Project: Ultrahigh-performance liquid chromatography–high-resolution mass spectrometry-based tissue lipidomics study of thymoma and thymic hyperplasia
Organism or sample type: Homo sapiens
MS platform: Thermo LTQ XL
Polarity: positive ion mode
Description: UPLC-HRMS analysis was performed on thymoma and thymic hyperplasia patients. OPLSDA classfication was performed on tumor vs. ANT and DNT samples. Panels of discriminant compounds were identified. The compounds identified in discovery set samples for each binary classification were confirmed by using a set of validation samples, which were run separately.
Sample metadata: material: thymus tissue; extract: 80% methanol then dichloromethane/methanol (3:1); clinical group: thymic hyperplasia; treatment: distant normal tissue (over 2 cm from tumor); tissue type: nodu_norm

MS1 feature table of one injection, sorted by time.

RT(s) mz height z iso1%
398 168.685 3.4e4 - -
398 758.345 3.4e4 2 122
398 758.872 3.1e4 3 72
398 429.373 2.9e4 - -
398 759.092 2.6e4 3 121
398 758.978 2.5e4 - -
398 759.001 2.4e4 - -
398 759.981 2.3e4 2 115
398 759.177 2.3e4 1 73
398 759.969 2.2e4 - -
398 752.543 2.0e4 - -
398 1172.333 2.0e4 2 124
398 759.846 2.0e4 3 83
398 758.136 1.8e4 - -
398 758.235 1.8e4 - -
398 757.922 1.7e4 3 221
398 759.105 1.7e4 3 205
398 759.855 1.7e4 3 99
398 758.162 1.7e4 - -
398 846.541 1.6e4 - -
398 1156.319 1.5e4 2 129
398 618.295 1.5e4 - -
398 1158.331 1.4e4 - -
398 198.192 1.4e4 - -
398 198.355 1.3e4 - -
398 761.087 1.3e4 3 69
398 757.963 1.3e4 - -
398 294.577 1.0e4 - -
398 757.940 9.3e3 - -
399 761.595 6.0e4 - -
399 758.885 3.9e4 2 62
399 800.573 2.9e4 - -
399 758.150 2.9e4 - -
399 761.005 2.9e4 1 48
399 757.573 2.8e4 2 67
399 758.910 2.7e4 2 127
399 842.520 2.7e4 1 56
399 759.116 2.3e4 3 222
399 759.025 2.2e4 - -
399 875.540 2.2e4 - -
399 758.212 2.1e4 - -
399 759.886 2.1e4 2 66
399 758.092 2.1e4 - -
399 966.086 2.1e4 - -
399 764.676 2.0e4 - -
399 1148.340 1.8e4 2 144
399 759.144 1.6e4 - -
399 315.460 1.5e4 - -
399 241.524 1.4e4 - -
399 763.580 1.3e4 - -
399 283.839 1.0e4 - -
399 793.086 8.9e3 - -
400 796.523 5.5e4 1 46
400 758.744 4.4e4 1 65
400 758.399 4.3e4 3 137
400 759.734 2.9e4 - -
400 758.925 2.9e4 3 91
400 273.494 2.3e4 - -
400 758.950 2.2e4 - -
400 758.902 1.9e4 2 142
400 759.834 1.7e4 2 85
400 760.313 1.6e4 3 169
400 760.793 1.5e4 - -
400 761.390 1.2e4 - -
400 757.985 9.3e3 - -
400 758.331 3.5e4 2 113
400 758.354 3.1e4 1 67
400 758.814 3.0e4 2 49
400 758.894 2.5e4 2 105
400 758.989 2.3e4 - -
400 758.957 2.2e4 - -
400 759.043 2.1e4 3 118
400 760.935 1.4e4 2 64
400 839.553 1.1e4 - -
400 761.121 8.9e3 - -
400 760.971 8.2e3 - -
401 758.700 6.5e4 1 44
401 759.212 2.7e4 2 109
401 759.053 2.5e4 - -
401 766.169 1.3e4 - -
401 751.088 1.1e4 - -
401 757.947 1.0e4 - -
402 700.573 6.0e4 1 38
402 759.776 2.6e4 - -
402 398.762 2.2e4 - -
402 760.941 1.7e4 - -
402 761.024 1.2e4 - -
403 759.686 3.2e4 1 65
403 784.505 2.6e4 - -
403 782.529 2.6e4 1 67
403 759.736 2.0e4 - -
403 758.199 1.9e4 - -
403 785.664 1.9e4 - -
403 759.868 1.3e4 - -
403 813.546 1.1e4 - -
403 826.544 8.1e3 - -
404 784.691 2.6e4 - -
404 784.483 2.3e4 - -
404 759.385 1.8e4 - -
404 783.596 1.5e4 - -
404 786.532 1.4e4 - -
404 740.546 1.1e4 - -
404 524.644 8.9e3 - -
405 198.275 5.3e4 - -
405 196.149 2.7e4 - -
405 822.540 1.6e4 - -
405 782.618 1.2e4 - -
405 783.069 1.2e4 - -
406 705.616 1.9e4 - -
406 791.053 1.8e4 - -
406 192.856 1.5e4 - -
406 196.399 1.4e4 - -
406 900.554 1.2e4 - -
406 723.516 1.0e4 - -
406 238.144 9.6e3 - -
406 192.978 9.1e3 - -
407 786.613 2.2e4 - -
407 705.561 2.2e4 - -
407 758.260 2.1e4 1 62
407 690.507 2.1e4 1 42
407 786.626 1.7e4 - -
407 804.550 1.2e4 - -
407 760.473 1.1e4 - -
407 283.548 8.6e3 - -
407 854.574 5.4e4 1 52
407 198.277 4.9e4 - -
407 784.665 2.7e4 1 54
407 429.387 2.0e4 - -
407 618.317 1.0e4 - -
407 783.551 1.0e4 - -
408 784.537 4.0e4 - -
408 784.657 3.9e4 - -
408 784.519 3.5e4 1 51
408 784.450 1.5e4 - -
408 705.642 1.4e4 - -
408 187.126 8.2e3 - -
409 758.456 3.9e4 - -
409 200.147 3.3e4 - -
409 785.633 2.9e4 - -
409 760.507 2.0e4 - -
409 784.717 1.3e4 - -
409 1142.913 1.1e4 - -
409 759.240 9.2e3 - -
409 794.593 8.7e3 - -
409 727.574 8.5e3 - -
410 887.579 2.1e4 - -
410 759.179 1.3e4 - -
410 200.142 9.5e3 - -
411 198.274 3.7e4 - -
411 758.366 1.9e4 - -
411 785.641 1.8e4 - -
411 905.551 1.1e4 - -
411 910.548 1.0e4 - -
411 770.567 9.1e3 - -
411 817.592 8.2e3 - -
412 632.524 7.0e4 1 33
412 759.498 3.0e4 - -
412 628.538 2.2e4 - -
412 759.781 1.5e4 - -
412 756.558 1.4e4 - -
412 958.530 1.1e4 - -
413 887.564 4.5e4 1 46
413 758.356 2.2e4 3 166
413 759.012 1.1e4 - -
413 832.584 1.1e4 - -
413 226.151 1.0e4 - -
413 111.091 9.7e3 - -
413 882.595 8.6e3 - -
414 818.604 7.5e4 1 52
414 932.621 2.0e4 1 54
414 759.700 1.8e4 - -
414 705.629 1.7e4 - -
414 888.580 1.7e4 - -
414 758.129 1.3e4 1 72
414 925.512 1.0e4 - -
414 384.336 9.9e3 - -
414 760.348 8.3e3 - -
414 782.619 8.2e3 - -
414 782.644 7.8e3 - -
415 198.279 3.1e4 - -
415 524.503 2.3e4 1 29
415 100.735 2.2e4 - -
415 759.451 1.6e4 - -
415 808.611 1.2e4 - -
415 784.560 4.3e4 - -
415 627.534 3.7e4 - -
415 904.534 1.3e4 1 48
415 904.684 1.2e4 - -
415 758.093 1.2e4 1 68
415 398.762 9.0e3 - -
416 904.638 3.0e4 - -
416 904.664 1.2e4 - -
416 758.118 8.7e3 - -
417 758.487 5.7e4 - -
417 796.583 3.9e4 1 62
417 759.656 2.6e4 - -
417 811.623 2.1e4 - -
417 860.614 1.5e4 1 53
417 957.526 1.5e4 - -
417 820.609 1.3e4 - -
417 536.165 1.1e4 - -
417 241.540 1.0e4 - -
417 781.620 1.0e4 - -
417 759.170 9.5e3 - -
417 758.941 8.6e3 - -
417 332.331 8.4e3 - -
418 809.608 2.1e4 - -
418 116.143 1.7e4 - -
418 930.604 1.6e4 1 76
418 758.277 1.5e4 - -
418 760.531 1.4e4 - -
418 618.336 1.1e4 - -
418 757.570 1.1e4 - -
418 759.324 1.0e4 2 92
418 759.149 1.0e4 - -
418 412.378 9.8e3 - -
418 787.530 9.6e3 - -
418 758.052 9.0e3 - -
418 151.035 8.0e3 - -
419 759.614 8.0e4 - -
419 758.448 2.8e4 - -
419 909.544 1.9e4 - -
419 966.148 1.4e4 - -
419 758.913 1.4e4 - -
419 745.561 1.2e4 - -
419 758.883 1.2e4 - -
419 760.701 1.0e4 - -
419 198.195 9.9e3 - -
419 759.056 9.8e3 - -
419 758.160 8.6e3 - -
420 102.091 6.3e4 - -
420 758.872 1.8e4 1 61
420 759.430 1.6e4 - -
420 758.846 1.4e4 - -
420 751.537 1.2e4 - -
420 786.534 8.8e3 - -
421 758.811 1.8e4 - -
421 785.537 1.1e4 - -
421 758.221 9.5e3 - -
421 770.061 8.8e3 - -
421 758.149 7.9e3 - -
422 759.646 2.9e4 - -
422 758.765 2.1e4 - -
422 758.832 1.4e4 - -
422 777.541 1.2e4 - -
422 759.868 1.1e4 - -
422 788.556 9.4e3 - -
423 758.477 3.4e4 - -
423 758.387 2.1e4 - -
423 759.705 1.0e4 - -
423 686.512 9.3e3 - -
423 759.078 8.9e3 3 160
423 114.066 8.4e3 - -
423 791.051 9.0e3 - -
424 758.527 7.9e4 - -
424 1141.908 1.7e4 - -
424 758.237 7.9e3 - -
425 198.276 4.5e4 - -
425 200.151 2.9e4 - -
425 784.683 1.6e4 - -
425 784.707 1.4e4 - -
425 191.646 1.1e4 - -
425 760.482 1.1e4 - -
426 784.617 6.8e4 1 61
426 784.500 2.7e4 1 61
426 200.148 2.6e4 - -
426 784.673 2.2e4 1 55
426 785.652 1.4e4 - -
426 784.435 1.2e4 - -
426 749.618 1.1e4 - -
426 384.336 1.0e4 - -
426 759.188 9.0e3 - -
426 758.309 8.7e3 - -
427 785.566 5.4e4 - -
427 784.638 4.3e4 1 51
427 785.554 3.0e4 1 25
427 784.691 2.0e4 - -
427 785.537 2.0e4 - -
427 784.477 1.8e4 - -
427 784.487 1.8e4 - -
427 766.620 1.7e4 - -
427 766.519 1.3e4 - -
427 1142.911 9.8e3 - -
427 822.539 9.8e3 - -
427 738.506 9.1e3 - -
428 784.463 1.3e4 - -
428 759.457 1.0e4 - -
428 766.649 9.9e3 - -
429 788.594 2.1e4 - -
429 886.577 1.9e4 1 50
429 784.445 1.2e4 - -
429 758.378 1.0e4 - -
429 766.511 9.9e3 - -
429 759.372 8.4e3 3 134
429 576.479 8.3e3 - -
430 763.530 6.9e4 1 33
430 758.813 1.1e4 - -
430 834.524 9.5e3 - -
430 784.427 9.1e3 - -
430 575.479 9.0e3 - -
431 758.665 3.0e4 - -
431 784.519 2.8e4 1 49
431 704.595 1.2e4 - -
432 840.564 2.6e4 - -
432 784.662 2.6e4 1 51
432 429.416 1.4e4 - -
432 784.731 1.1e4 - -
432 758.836 1.0e4 - -
432 575.489 8.8e3 - -
432 758.247 7.9e3 - -
432 780.633 7.8e3 - -
432 784.553 6.1e4 - -
432 693.563 2.0e4 - -
432 111.091 1.1e4 - -
432 784.707 1.0e4 - -
432 618.361 8.3e3 - -
432 846.543 8.0e3 - -
433 863.561 1.1e4 - -
433 810.562 1.0e4 - -
433 742.509 8.5e3 - -
434 200.142 2.1e4 - -
434 758.424 2.0e4 - -
434 114.066 9.7e3 - -
435 200.144 2.3e4 - -
435 122.096 9.3e3 - -
436 744.610 1.7e4 - -
436 810.627 1.4e4 - -
436 800.573 1.4e4 - -
436 429.373 1.3e4 - -
436 438.467 8.5e3 - -
436 356.316 8.5e3 - -
436 602.491 8.0e3 - -
436 241.554 7.9e3 - -
437 746.590 1.3e4 - -
437 384.337 1.3e4 - -
437 601.492 1.2e4 - -
437 756.556 1.1e4 - -
437 705.568 7.8e3 - -
438 338.342 6.6e4 - -
438 692.559 4.9e4 - -
438 564.390 1.7e4 1 37
438 614.176 1.6e4 - -
439 822.598 2.3e4 1 59
439 382.331 1.7e4 - -
439 812.514 8.9e3 - -
440 430.408 8.2e4 - -
440 406.329 3.6e4 1 33
440 251.144 1.3e4 - -
440 384.357 1.3e4 - -
440 731.607 1.2e4 - -
440 775.594 1.2e4 - -
440 810.570 9.4e3 - -
440 244.191 9.2e3 - -
440 878.574 8.6e3 - -
440 238.095 8.5e3 - -
440 712.528 8.4e3 - -
440 758.424 8.2e3 - -
440 330.336 7.8e3 - -
441 422.302 1.7e4 - -
441 104.070 8.6e3 - -
441 274.274 1.9e4 - -
441 764.520 7.9e3 - -
441 709.515 7.8e3 - -
443 800.557 1.6e4 - -
443 784.637 1.2e4 - -
443 431.411 8.0e3 - -
444 807.636 1.4e4 - -
444 742.747 1.4e4 - -
444 742.760 1.0e4 - -
444 743.469 9.9e3 - -
444 818.620 9.2e3 - -
445 743.653 1.9e4 - -
445 744.555 1.8e4 - -
445 838.621 1.2e4 - -
445 743.661 1.1e4 - -
445 784.507 1.1e4 - -
446 742.480 2.1e4 1 48
446 742.431 1.6e4 - -
446 886.630 1.5e4 1 76
446 742.371 9.5e3 3 162
446 742.905 8.6e3 2 125
447 743.603 6.7e4 1 27
447 814.559 2.4e4 - -
447 743.512 2.1e4 - -
447 904.616 2.0e4 - -
447 338.333 1.3e4 - -
447 125.107 1.1e4 - -
447 858.541 1.1e4 - -
447 826.528 1.0e4 - -
447 784.537 9.2e3 - -
448 836.615 7.3e4 - -
448 764.555 6.2e4 1 45
448 784.563 3.5e4 - -
448 200.146 2.5e4 - -
448 780.529 1.7e4 - -
448 429.427 1.4e4 - -
448 185.897 1.3e4 - -
448 743.494 9.8e3 - -
449 768.556 2.8e4 1 62
449 185.646 2.7e4 - -
